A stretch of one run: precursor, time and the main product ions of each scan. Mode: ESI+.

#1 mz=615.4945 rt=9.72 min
    [132.099,19]
    [218.100,12]
    [270.283,12]
    [286.308,22]
    [291.172,13]
    [320.262,12]
    [331.178,14]
    [337.236,15]
    [613.367,14]
    [615.493,100]

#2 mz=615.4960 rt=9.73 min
    [121.102,15]
    [125.096,15]
    [132.099,21]
    [265.254,16]
    [288.196,25]
    [305.308,20]
    [337.269,22]
    [612.651,15]
    [613.419,22]
    [615.492,100]

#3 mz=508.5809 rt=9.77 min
    [101.068,6]
    [116.069,5]
    [118.085,8]
    [254.289,8]
    [256.259,5]
    [282.321,11]
    [283.314,5]
    [377.340,7]
    [492.559,6]
    [508.580,100]

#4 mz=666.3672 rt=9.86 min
    [271.204,27]
    [272.210,15]
    [279.116,15]
    [433.155,16]
    [453.120,14]
    [509.186,34]
    [510.189,22]
    [565.248,16]
    [621.312,100]
    [622.312,36]

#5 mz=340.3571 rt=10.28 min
    [88.072,15]
    [91.049,7]
    [105.029,8]
    [121.097,15]
    [130.074,7]
    [139.073,7]
    [184.076,7]
    [219.211,7]
    [229.122,8]
    [340.359,100]

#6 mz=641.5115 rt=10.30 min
    [152.140,19]
    [173.056,20]
    [184.074,26]
    [260.162,54]
    [313.274,30]
    [337.281,20]
    [351.216,21]
    [351.244,21]
    [509.188,22]
    [641.507,100]

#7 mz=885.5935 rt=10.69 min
    [191.109,15]
    [207.998,16]
    [227.197,41]
    [283.259,23]
    [305.983,21]
    [544.475,15]
    [559.376,16]
    [559.550,15]
    [882.477,32]
    [885.598,100]

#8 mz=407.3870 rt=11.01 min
    [122.097,58]
    [123.122,73]
    [150.129,63]
    [191.076,65]
    [193.156,57]
    [242.286,100]
    [265.264,58]
    [279.096,69]
    [312.343,56]
    [405.307,59]

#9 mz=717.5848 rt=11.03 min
    [86.096,6]
    [184.072,100]
    [264.268,20]
    [506.505,6]
    [518.495,8]
    [519.493,6]
    [575.499,7]
    [575.509,7]
    [577.518,16]
    [715.592,10]

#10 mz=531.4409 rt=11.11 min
    [109.099,55]
    [125.914,48]
    [137.106,47]
    [293.265,46]
    [485.432,46]
    [487.384,69]
    [529.392,49]
    [529.427,74]
    [529.458,100]
    [531.436,78]

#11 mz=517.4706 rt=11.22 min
    [83.061,5]
    [124.085,8]
    [214.176,7]
    [340.365,5]
    [396.100,4]
    [411.341,4]
    [471.414,5]
    [514.440,5]
    [515.437,11]
    [517.470,100]

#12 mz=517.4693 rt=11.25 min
    [116.108,8]
    [124.086,12]
    [181.122,7]
    [199.040,7]
    [227.143,7]
    [417.377,8]
    [471.422,15]
    [514.527,8]
    [515.444,9]
    [517.472,100]

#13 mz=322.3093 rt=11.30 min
    [73.905,13]
    [97.049,12]
    [109.101,12]
    [117.065,11]
    [119.085,13]
    [208.170,11]
    [251.106,11]
    [304.308,11]
    [310.088,12]
    [322.308,100]

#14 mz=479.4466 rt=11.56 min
    [97.098,22]
    [137.098,12]
    [226.251,20]
    [230.250,32]
    [254.284,100]
    [258.278,40]
    [282.316,50]
    [461.445,13]
    [464.520,36]
    [465.523,26]

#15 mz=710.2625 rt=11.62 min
    [495.267,8]
    [551.329,10]
    [663.453,12]
    [667.237,100]
    [668.241,30]
    [669.233,60]
    [670.237,26]
    [671.226,9]
    [685.247,8]
    [708.264,13]

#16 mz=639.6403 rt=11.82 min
    [101.070,16]
    [124.087,13]
    [133.082,12]
    [178.167,12]
    [185.070,13]
    [264.269,14]
    [270.286,14]
    [508.547,100]
    [509.548,36]
    [546.496,13]

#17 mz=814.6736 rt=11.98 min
    [146.977,18]
    [184.072,100]
    [264.268,33]
    [282.282,14]
    [604.602,17]
    [616.604,31]
    [634.614,44]
    [635.615,18]
    [673.614,14]
    [797.673,14]

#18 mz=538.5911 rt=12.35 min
    [214.077,17]
    [256.262,23]
    [264.268,100]
    [274.184,23]
    [282.280,26]
    [282.310,20]
    [286.317,26]
    [519.572,22]
    [536.610,98]
    [538.598,100]

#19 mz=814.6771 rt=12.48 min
    [184.072,58]
    [264.270,97]
    [265.270,37]
    [370.371,26]
    [616.603,100]
    [617.602,27]
    [634.618,34]
    [635.615,38]
    [636.631,26]
    [796.663,35]

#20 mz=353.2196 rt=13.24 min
    [124.087,21]
    [131.059,17]
    [148.086,91]
    [149.092,21]
    [172.084,20]
    [213.111,20]
    [230.138,100]
    [231.141,28]
    [254.137,31]
    [295.163,30]

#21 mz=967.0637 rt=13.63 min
    [638.834,8]
    [744.332,8]
    [809.079,10]
    [825.582,14]
    [839.589,13]
    [865.415,8]
    [903.048,9]
    [922.007,100]
    [923.008,28]
    [923.998,10]

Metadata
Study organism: Pseudomonas aeruginosa group
Acquired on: maXis
Setting: pH 6
Material: sputum culture in artificial CF medium
Health: cystic fibrosis
Title: WinCF pH Experiments
Repository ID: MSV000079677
